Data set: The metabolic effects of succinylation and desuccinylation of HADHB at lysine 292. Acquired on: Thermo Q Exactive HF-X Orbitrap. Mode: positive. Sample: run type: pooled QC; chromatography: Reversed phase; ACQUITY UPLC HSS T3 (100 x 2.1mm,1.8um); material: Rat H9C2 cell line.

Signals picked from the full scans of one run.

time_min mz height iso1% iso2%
7.82 633.4520 1.7e7 36 9
7.84 584.4757 3.8e7 34 8
7.86 589.4294 3.2e7 34 7
7.86 540.4482 1.1e7 31 6
7.90 545.4050 4.2e7 34 6
7.92 501.3767 2.0e7 30 5
8.05 124.0868 4.8e7 6 -
8.06 774.5959 1.0e7 41 11
8.08 730.5701 1.1e7 42 -
8.09 686.5384 1.6e7 40 9
8.10 691.4986 1.5e7 39 8
8.12 642.5160 1.5e7 36 10
8.13 647.4663 2.4e7 38 8
8.19 603.4466 9.9e6 35 9
8.47 705.5095 1.5e7 42 10
8.47 700.5564 1.4e7 41 11
8.55 656.5271 1.1e7 39 11
8.60 661.4848 1.3e7 39 8
8.64 617.4591 2.3e7 36 8
8.73 782.5711 1.2e8 52 -
8.73 754.5334 7.2e7 46 -
8.73 808.5834 6.1e7 - -
8.73 780.5524 5.5e7 45 -
8.73 810.5995 4.7e7 43 16
8.73 105.0425 4.4e7 - -
8.73 784.5847 4.0e7 36 -
8.73 756.5530 4.0e7 42 -
8.73 806.5635 3.5e7 58 -
8.73 120.1018 2.7e7 - -
8.73 832.5769 2.2e7 - -
8.73 804.5498 2.0e7 - -
8.73 768.5438 1.8e7 52 -
8.73 726.5606 1.6e7 - -
8.73 830.5695 1.5e7 - -
8.73 774.5370 1.1e7 - -
8.73 834.5906 1.1e7 - -
8.74 104.9928 1.5e8 - -
8.74 760.5789 9.7e7 - -
8.74 732.5536 6.1e7 45 -
8.74 758.5672 4.7e7 31 -
8.74 734.5699 3.1e7 29 10
8.74 706.5330 1.7e7 45 -
8.74 278.9536 1.7e7 - -
8.75 111.5187 2.1e8 11 2
8.75 181.0280 1.5e8 5 -
8.75 94.0457 1.3e8 - -
8.75 200.9960 5.5e7 - -
8.75 199.9988 4.9e7 - -
8.75 761.5928 2.8e7 64 14
8.75 786.6048 2.5e7 80 103
8.75 165.0510 2.5e7 15 -
8.75 140.0016 2.3e7 - -
8.75 95.0444 2.1e7 - -
8.75 222.0550 2.1e7 - -
8.75 94.5463 1.7e7 - -
8.75 524.3727 1.6e7 32 -
8.75 391.2846 1.4e7 - -
8.75 82.5376 1.4e7 - -
8.75 123.0408 1.3e7 - -
8.75 222.0053 1.2e7 - -
8.75 482.3229 1.2e7 32 -
8.75 746.5607 1.0e7 - -
8.76 111.0208 6.8e8 - -
8.76 102.0344 4.1e8 - -
8.76 112.0182 2.6e8 - -
8.76 131.5337 1.7e8 - -
8.76 199.0011 1.4e8 - -
8.76 122.5473 9.9e7 - -
8.76 111.0390 9.7e7 - -
8.76 109.5217 8.3e7 - -
8.76 132.5312 6.8e7 - -
8.76 89.5072 6.5e7 - -
8.76 703.5721 5.7e7 43 -
8.76 81.5211 5.6e7 - -
8.76 139.9877 4.6e7 - -
8.76 139.0176 4.6e7 - -
8.76 90.5074 4.3e7 - -
8.76 156.9909 4.1e7 - -
8.76 113.0169 3.8e7 - -
8.76 102.5358 3.3e7 - -
8.76 90.5265 3.1e7 - -
8.76 196.0039 2.2e7 - -
8.76 705.5892 2.1e7 - -
8.76 181.0153 2.0e7 - -
8.76 141.9833 1.9e7 - -
8.76 91.0064 1.9e7 - -
8.76 132.0359 1.6e7 - -
8.76 100.0115 1.6e7 - -
8.76 750.5453 1.6e7 41 -
8.76 120.0256 1.6e7 - -
8.76 91.5051 1.5e7 - -
8.76 97.9918 1.5e7 - -
8.76 158.9863 1.4e7 - -
8.76 399.7663 1.3e7 42 -
8.76 114.0171 1.3e7 - -
8.76 724.5232 1.3e7 - -
8.76 89.0086 1.2e7 - -
8.76 118.0472 1.2e7 - -
8.76 104.0305 1.1e7 - -
8.76 400.7668 1.1e7 59 -
8.76 133.5301 1.0e7 - -
8.76 123.0490 9.9e6 - -
8.78 403.3601 9.9e7 24 4
8.78 752.5603 1.1e7 48 -
8.83 151.0051 1.7e7 - -
8.90 140.0109 1.0e7 - -
9.04 89.5074 9.3e7 - -
9.04 187.0454 2.1e7 - -
9.05 196.0171 2.3e7 8 -
9.09 110.0205 6.8e8 - -
9.09 98.5125 9.9e7 - -
9.10 154.9905 1.9e8 4 -
9.10 110.5218 5.7e7 - -
9.10 109.0227 4.3e7 - -
9.10 234.9568 2.1e7 - -
9.10 152.9948 1.2e7 - -
9.11 89.5073 1.0e8 - -
9.14 126.0333 1.2e7 - -
9.19 89.5072 8.7e7 - -
9.29 89.5072 6.4e7 - -
9.44 84.0812 1.0e7 - -
9.80 84.0812 1.2e7 - -
9.89 84.0812 1.3e7 - -
9.94 88.0763 2.1e7 - -
